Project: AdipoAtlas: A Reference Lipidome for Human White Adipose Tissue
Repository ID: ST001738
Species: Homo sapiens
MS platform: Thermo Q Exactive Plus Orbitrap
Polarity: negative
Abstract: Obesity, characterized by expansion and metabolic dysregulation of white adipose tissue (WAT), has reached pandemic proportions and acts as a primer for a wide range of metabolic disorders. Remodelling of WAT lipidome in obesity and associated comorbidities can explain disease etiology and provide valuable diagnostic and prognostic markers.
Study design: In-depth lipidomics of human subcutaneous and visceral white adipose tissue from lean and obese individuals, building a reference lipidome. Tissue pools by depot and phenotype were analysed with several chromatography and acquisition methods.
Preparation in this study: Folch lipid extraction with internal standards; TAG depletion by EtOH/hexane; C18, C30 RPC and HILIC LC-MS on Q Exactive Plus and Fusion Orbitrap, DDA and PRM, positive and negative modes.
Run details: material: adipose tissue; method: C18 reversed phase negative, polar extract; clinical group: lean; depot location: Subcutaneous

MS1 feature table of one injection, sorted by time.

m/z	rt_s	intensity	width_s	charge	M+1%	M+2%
436.884	1650	3.8e4	4	-	-	-
172.023	1650	3.5e4	7	-	-	-
560.886	1651	2.1e5	4	1	19	-
712.838	1651	2.0e5	4	-	-	-
452.862	1651	1.4e5	3	-	-	-
520.849	1651	1.1e5	4	-	-	-
408.933	1651	8.3e4	4	-	-	-
786.782	1651	7.5e4	2	-	-	-
854.769	1651	5.4e4	3	-	-	-
728.812	1651	5.0e4	3	-	-	-
758.831	1651	4.8e4	3	-	-	-
796.799	1651	3.7e4	2	-	-	-
300.909	1651	3.5e4	4	-	-	-
576.863	1651	6.5e5	4	1	10	-
424.911	1651	4.3e5	4	1	13	13
644.851	1651	3.9e5	4	1	11	-
138.860	1651	3.1e5	6	-	-	-
492.898	1651	2.9e5	4	1	15	18
316.887	1651	2.3e5	5	-	-	-
384.874	1651	2.1e5	4	-	-	-
774.808	1651	1.4e5	3	-	-	-
394.892	1651	1.2e5	5	-	-	-
592.837	1651	1.1e5	4	-	-	-
650.807	1651	1.1e5	3	-	-	-
660.825	1651	1.0e5	2	-	-	-
166.924	1651	7.4e4	47	-	-	-
718.795	1651	7.4e4	2	-	-	-
246.936	1651	6.4e4	8	-	-	-
848.812	1651	5.9e4	5	-	-	-
368.897	1651	5.5e4	4	-	-	-
326.905	1651	5.2e4	5	-	-	-
302.899	1651	4.5e4	6	-	-	-
167.836	1651	4.4e4	5	-	-	-
243.956	1651	3.9e4	5	-	-	-
566.844	1651	3.8e4	3	-	-	-
486.845	1651	3.6e4	5	-	-	-
164.928	1651	3.4e4	6	-	-	-
327.921	1651	3.4e4	7	-	-	-
508.876	1652	9.9e5	4	1	8	-
196.805	1652	7.4e5	2	-	-	-
136.862	1652	4.4e5	10	-	-	-
272.959	1652	3.8e5	4	1	24	27
582.820	1652	1.8e5	3	-	-	-
622.856	1652	1.5e5	4	1	23	-
524.850	1652	1.2e5	4	-	-	-
430.859	1652	9.9e4	4	-	-	-
498.847	1652	8.1e4	4	-	-	-
690.843	1652	7.5e4	3	-	-	-
444.881	1652	7.5e4	6	-	-	-
780.765	1652	6.2e4	3	-	-	-
175.968	1652	5.3e4	8	-	-	-
566.833	1652	5.0e4	5	-	-	-
904.766	1652	4.6e4	3	-	-	-
498.855	1652	4.5e4	3	-	-	-
223.798	1652	4.5e4	8	-	-	-
334.893	1652	4.3e4	7	-	-	-
722.795	1652	4.2e4	4	-	-	-
512.868	1652	4.1e4	4	-	-	-
256.874	1652	3.7e4	4	-	-	-
500.844	1652	3.5e4	3	-	-	-
322.843	1652	3.4e4	2	-	-	-
236.759	1652	8.9e5	4	-	-	-
356.924	1652	4.1e5	4	1	9	13
554.869	1652	2.4e5	4	-	-	-
706.821	1652	2.4e5	3	1	21	-
644.790	1652	2.0e5	4	-	-	-
514.832	1652	2.0e5	4	-	-	-
238.756	1652	1.9e5	5	-	-	-
456.862	1652	1.3e5	6	-	-	-
174.952	1652	1.2e5	5	-	-	-
712.777	1652	1.2e5	4	-	-	-
278.907	1652	1.1e5	4	-	-	-
836.778	1652	9.5e4	4	-	-	-
654.808	1652	8.4e4	6	-	-	-
842.735	1652	7.5e4	3	-	-	-
362.872	1652	6.0e4	7	-	-	-
492.838	1652	6.0e4	5	-	-	-
910.723	1652	5.4e4	3	-	-	-
628.804	1652	4.8e4	4	-	-	-
280.904	1652	4.7e4	4	-	-	-
650.747	1652	4.4e4	3	-	-	-
221.800	1652	4.4e4	6	-	-	-
430.867	1652	4.1e4	5	-	-	-
470.904	1652	3.9e4	4	-	-	-
660.764	1652	3.6e4	4	-	-	-
458.861	1652	3.6e4	4	-	-	-
164.842	1653	5.7e5	2	-	-	-
638.834	1653	5.7e5	5	1	12	-
332.660	1653	3.7e5	6	-	-	-
330.662	1653	3.2e5	7	-	-	-
248.900	1653	3.2e5	12	-	-	-
486.881	1653	3.0e5	6	1	20	17
289.936	1653	2.3e5	6	1	20	-
768.791	1653	2.2e5	6	1	12	-
334.657	1653	2.2e5	7	-	-	-
446.845	1653	2.2e5	6	-	-	-
328.664	1653	1.5e5	7	-	-	-
684.827	1653	9.1e4	5	-	-	-
174.950	1653	7.3e4	8	-	-	-
336.655	1653	6.4e4	8	-	-	-
296.882	1653	6.4e4	8	-	-	-
560.826	1653	6.3e4	4	-	-	-
582.759	1653	5.6e4	7	-	-	-
752.813	1653	5.5e4	4	-	-	-
734.797	1653	4.9e4	5	-	-	-
259.933	1653	4.9e4	11	-	-	-
560.816	1653	4.8e4	4	-	-	-
388.875	1653	4.7e4	8	-	-	-
292.929	1653	4.7e4	5	-	-	-
784.765	1653	4.3e4	5	-	-	-
362.880	1653	4.3e4	5	-	-	-
424.850	1653	4.1e4	6	-	-	-
642.826	1653	4.0e4	4	-	-	-
294.892	1653	4.0e4	9	-	-	-
616.803	1653	3.5e4	11	-	-	-
418.894	1653	3.5e5	8	-	-	-
378.857	1653	3.2e5	9	-	-	-
576.803	1653	3.1e5	6	1	11	9
506.851	1653	1.2e5	8	-	-	-
586.820	1653	1.1e5	7	-	-	-
574.839	1653	8.1e4	4	-	-	-
904.706	1653	7.1e4	7	-	-	-
305.926	1653	6.9e4	6	-	-	-
402.916	1653	6.3e4	4	-	-	-
204.795	1653	5.5e4	12	-	-	-
218.982	1653	5.2e4	8	-	-	-
1102.650	1653	4.6e4	5	-	-	-
704.797	1653	4.3e4	7	-	-	-
504.855	1653	4.0e4	8	-	-	-
384.814	1653	4.0e4	10	-	-	-
140.898	1653	4.0e4	8	-	-	-
100.904	1654	8.9e5	8	-	-	-
102.902	1654	5.6e5	6	-	-	-
700.804	1654	4.8e5	7	1	12	-
206.972	1654	4.6e5	6	-	-	-
706.760	1654	1.8e5	7	1	12	-
616.839	1654	1.3e5	6	1	22	-
774.748	1654	1.1e5	6	-	-	-
376.894	1654	8.5e4	8	-	-	-
960.719	1654	7.7e4	6	-	-	-
420.891	1654	5.3e4	8	-	-	-
192.928	1654	4.7e4	13	-	-	-
731.789	1654	4.0e4	7	-	-	-
814.785	1654	3.4e4	7	-	-	-
294.885	1654	2.0e5	9	-	-	-
123.902	1654	5.6e4	19	-	-	-
424.843	1654	5.0e4	6	-	-	-
550.813	1654	4.4e4	12	-	-	-
712.717	1654	4.3e4	9	-	-	-
669.789	1654	4.1e4	6	-	-	-
746.797	1654	3.7e4	11	-	-	-
242.793	1655	5.1e5	16	-	-	-
244.790	1655	2.7e5	16	-	-	-
144.893	1655	1.5e5	44	-	-	-
548.852	1655	1.3e5	7	-	-	-
187.839	1655	1.3e5	13	-	-	-
300.696	1655	1.0e5	14	-	-	-
189.838	1655	1.0e5	11	-	-	-
836.718	1655	9.3e4	8	-	-	-
348.940	1655	4.1e4	10	-	-	-
512.808	1655	3.6e4	7	-	-	-
240.795	1655	4.7e5	13	-	-	-
142.896	1655	4.3e5	62	-	-	-
508.815	1655	3.1e5	9	-	-	-
638.773	1655	2.1e5	9	1	15	-
898.749	1655	8.3e4	7	-	-	-
246.788	1655	7.9e4	10	-	-	-
636.809	1655	7.0e4	7	-	-	-
182.946	1655	6.2e4	12	-	-	-
419.896	1655	5.4e4	9	-	-	-
716.778	1655	5.4e4	6	-	-	-
680.771	1655	4.4e4	10	-	-	-
1028.705	1655	4.4e4	7	-	-	-
1034.663	1655	4.1e4	7	-	-	-
193.913	1655	3.5e4	7	-	-	-
632.817	1656	7.8e5	8	1	13	5
310.870	1656	4.6e5	11	-	-	-
440.828	1656	3.0e5	9	-	-	-
762.774	1656	2.8e5	7	1	18	-
144.895	1656	1.9e5	59	-	-	-
174.952	1656	1.9e5	9	-	-	-
340.691	1656	1.9e5	26	-	-	-
321.904	1656	1.5e5	10	-	-	-
548.816	1656	1.0e5	12	-	-	-
520.831	1656	5.7e4	8	-	-	-
808.731	1656	5.6e4	7	-	-	-
846.734	1656	4.2e4	3	-	-	-
666.811	1656	4.1e4	7	-	-	-
596.809	1656	3.8e4	8	-	-	-
390.874	1656	3.5e4	10	-	-	-
189.008	1656	4.3e5	11	-	-	-
296.701	1656	2.5e5	20	-	-	-
298.699	1656	2.1e5	12	-	-	-
830.762	1656	1.6e5	7	1	20	-
294.703	1656	1.3e5	15	-	-	-
338.693	1656	1.1e5	11	-	-	-
678.773	1656	9.6e4	9	-	-	-
966.676	1656	7.4e4	6	-	-	-
898.688	1656	7.0e4	8	-	-	-
663.801	1656	5.7e4	6	-	-	-
